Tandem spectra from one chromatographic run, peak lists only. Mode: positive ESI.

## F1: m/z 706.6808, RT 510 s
59.0634 8
301.2136 3
319.2284 11
369.3517 82
469.3477 3
621.4974 2
621.5370 7
630.6188 4
646.5521 4
647.0322 2
669.5462 2
669.5707 6
687.5723 100
706.6826 62

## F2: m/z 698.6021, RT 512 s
265.2563 2
295.2274 4
339.2897 9
341.3062 16
369.3530 44
605.5529 100
623.5599 18
635.4982 2
638.1645 3
656.1672 7
662.5185 2
663.5719 5
680.6056 2
698.6108 65

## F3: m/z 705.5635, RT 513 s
336.2256 3
369.3527 46
579.3616 5
605.5532 27
620.5316 24
623.5604 4
645.5464 9
656.1714 14
663.5715 6
698.1841 4
698.4940 18
698.6092 89
698.6708 7
705.5673 100

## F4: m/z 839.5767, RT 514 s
184.0727 3
217.0179 47
369.3559 3
620.5360 8
645.5447 100
698.4977 2
698.6087 5
698.6553 13
705.5061 17
705.5705 27
762.5085 3
774.5417 3
780.6185 4
839.5722 99

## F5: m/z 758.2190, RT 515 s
184.0729 4
221.0842 2
239.0951 1
281.0517 7
299.0623 8
341.0192 3
344.9781 1
355.0706 5
359.0290 4
415.0371 6
429.0900 8
503.1084 12
755.8234 1
758.2243 100

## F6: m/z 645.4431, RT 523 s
250.2553 2
264.2703 12
282.2816 2
342.3087 2
343.3168 2
439.2778 2
589.3855 2
600.6100 4
610.5787 4
618.6224 46
627.0062 2
636.5486 8
636.6323 7
645.4462 100

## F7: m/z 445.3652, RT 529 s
182.8402 4
184.8583 6
192.8975 3
195.0361 100
268.9499 14
295.0021 3
307.3007 3
310.9976 17
329.0086 27
341.3117 5
343.3096 20
353.0452 9
371.0547 100
445.3716 8

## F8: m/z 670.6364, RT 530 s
313.2860 2
341.3032 4
342.3098 7
343.3147 8
344.3163 9
345.3167 2
609.5726 11
610.5758 11
611.5786 87
613.5812 2
631.5834 100
646.6106 5
647.5553 2
670.6364 13

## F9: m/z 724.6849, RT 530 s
100.1131 12
323.2258 52
324.2288 16
341.2367 67
342.2409 7
359.2446 5
379.2529 11
397.2645 10
611.5847 19
631.5822 17
663.5223 100
664.5281 59
670.6337 6
724.6848 27

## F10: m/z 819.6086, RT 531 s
116.9679 2
184.0735 20
195.0358 95
341.2373 2
599.5078 1
663.5164 4
664.5268 4
723.5428 7
724.5460 12
741.5176 2
758.5731 33
782.2851 1
782.5714 100
819.6046 11

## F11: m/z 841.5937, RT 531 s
184.0737 4
195.0361 56
217.0178 91
647.5596 100
664.5223 3
700.6736 3
723.5298 3
723.5754 3
724.5481 8
724.6931 2
758.5709 27
782.5727 77
819.6069 19
841.5894 91

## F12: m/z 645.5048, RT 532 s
268.2729 1
341.3050 3
342.3082 7
343.3112 9
344.3147 4
608.5706 53
609.5745 11
610.5756 100
628.5923 2

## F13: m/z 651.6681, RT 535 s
264.2694 5
265.2727 4
291.1152 1
347.1793 2
441.2931 4
591.3971 2
615.6255 2
633.6389 22
647.4600 16
647.5607 100

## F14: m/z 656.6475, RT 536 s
264.2708 21
265.2721 14
341.3062 9
355.3212 8
439.3780 4
615.6302 10
621.5836 57
633.6378 76
647.4589 25
647.5602 100
651.4659 6
651.5746 33
651.6496 14
656.6414 45

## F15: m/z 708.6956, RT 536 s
59.0634 15
341.3051 14
355.3203 11
439.3802 10
621.5839 100
633.6414 48
647.4609 20
647.5589 64
651.5733 27
651.6449 9
656.4605 7
656.5661 6
656.6443 88
708.6954 81

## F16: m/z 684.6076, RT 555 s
313.2725 1
341.3057 10
369.3371 10
383.3205 2
397.3713 1
635.6000 100
670.6354 6
684.6172 3

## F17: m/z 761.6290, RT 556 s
59.0632 19
184.0730 52
185.0761 8
369.3516 30
579.5345 11
635.5963 19
675.5930 100
676.5926 40
687.5695 67
697.5690 6
720.5850 31
757.3026 6
757.5154 7
757.5924 75

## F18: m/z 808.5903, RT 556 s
184.0731 17
369.3544 1
603.5476 2
614.1903 3
625.5182 4
675.5938 11
676.5955 9
687.5687 6
720.5920 2
749.5051 5
757.5938 6
761.5095 2
761.5997 100
808.5867 96

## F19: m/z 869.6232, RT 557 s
184.0733 6
217.0171 22
614.1822 4
625.5231 4
675.5922 28
676.5961 3
687.5696 2
749.5204 6
757.5991 3
761.6010 29
808.4548 1
808.5839 100
811.6168 2
869.6215 31

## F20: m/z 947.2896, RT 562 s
59.0632 3
239.0953 1
299.0609 1
355.0708 5
359.0287 2
415.0363 1
429.0909 7
503.1083 1
711.5640 1
889.2343 1
905.7849 1
906.2602 57
944.2891 1
947.2884 100

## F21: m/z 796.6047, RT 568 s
197.0809 100
198.0838 19
237.1122 7
600.5589 6
603.0294 11
713.5551 5
714.5564 10
764.6074 13
777.6183 6
778.6241 18
794.1146 7

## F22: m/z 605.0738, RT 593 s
217.0179 60
263.2378 2
397.0432 1
411.0475 46
429.0472 1
571.6887 1
573.4879 100
599.5019 40
605.0655 4

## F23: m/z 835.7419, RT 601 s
184.0739 4
533.4524 7
535.4689 22
547.4738 10
559.4715 7
561.4915 26
573.4884 14
575.5010 26
587.5018 6
773.5153 5
786.6028 40
832.5867 28
832.7401 100
835.7396 28

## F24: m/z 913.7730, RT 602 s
59.0635 4
826.7021 2
901.7269 28
911.6908 2
911.7841 100

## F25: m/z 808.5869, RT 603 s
165.0884 2
184.0732 41
195.0352 2
329.0095 1
359.0313 1
371.0576 3
411.3716 2
429.3737 52
625.5118 4
749.4973 6
756.1724 1
758.5671 100
758.7820 1
808.5798 68

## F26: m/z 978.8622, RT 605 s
100.1127 1
647.4943 1
671.5035 1
970.7932 2
975.7446 100
978.8481 25

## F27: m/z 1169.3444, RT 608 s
239.0945 2
299.0620 4
355.0705 10
359.0314 2
429.0904 13
503.1120 4
647.5037 3
901.7263 4
951.7449 85
961.6938 7
961.8151 8
1111.3047 2
1128.3214 100
1169.3503 13

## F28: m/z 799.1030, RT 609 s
217.0179 71
237.0832 1
269.2286 2
339.2904 10
393.0374 4
409.7496 1
411.0466 100
549.4880 4
573.4882 82
587.0607 6
605.0756 30
625.5187 97
781.0862 2
799.1010 11

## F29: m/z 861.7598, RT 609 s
217.0171 4
411.0470 15
499.4475 2
549.4843 4
573.4874 21
575.5070 6
601.5203 6
605.0767 5
618.0046 4
625.5198 10
799.0997 3
811.7128 5
829.7278 100
861.7536 94

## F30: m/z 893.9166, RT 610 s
563.4966 1
575.5029 3
577.5184 3
578.5206 3
585.4897 2
587.5042 2
589.5182 3
599.4941 2
601.5184 2
867.7472 2
877.7272 57
884.7740 24
887.7797 100
890.8795 2

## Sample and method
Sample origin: Mus musculus
Study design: Agouti mouse dams were fed control, Mediterranean or western diets before and during pregnancy and lactation. Plasma lipidomics of offspring at about 10 months of age tests whether prenatal diet changes lipid composition and metabolic risk.
Treatment: western diet (maternal)
Method: QTOF positive mode
Time: 10.4 months of age
Material: plasma
Study: Metabolomics Workbench ST000779 - GNPS - Lipidomics pilot project for mice exposure to bisphenol A and high fat diets
Tags: Metabolomics Workbench, ST000779, MS analysis
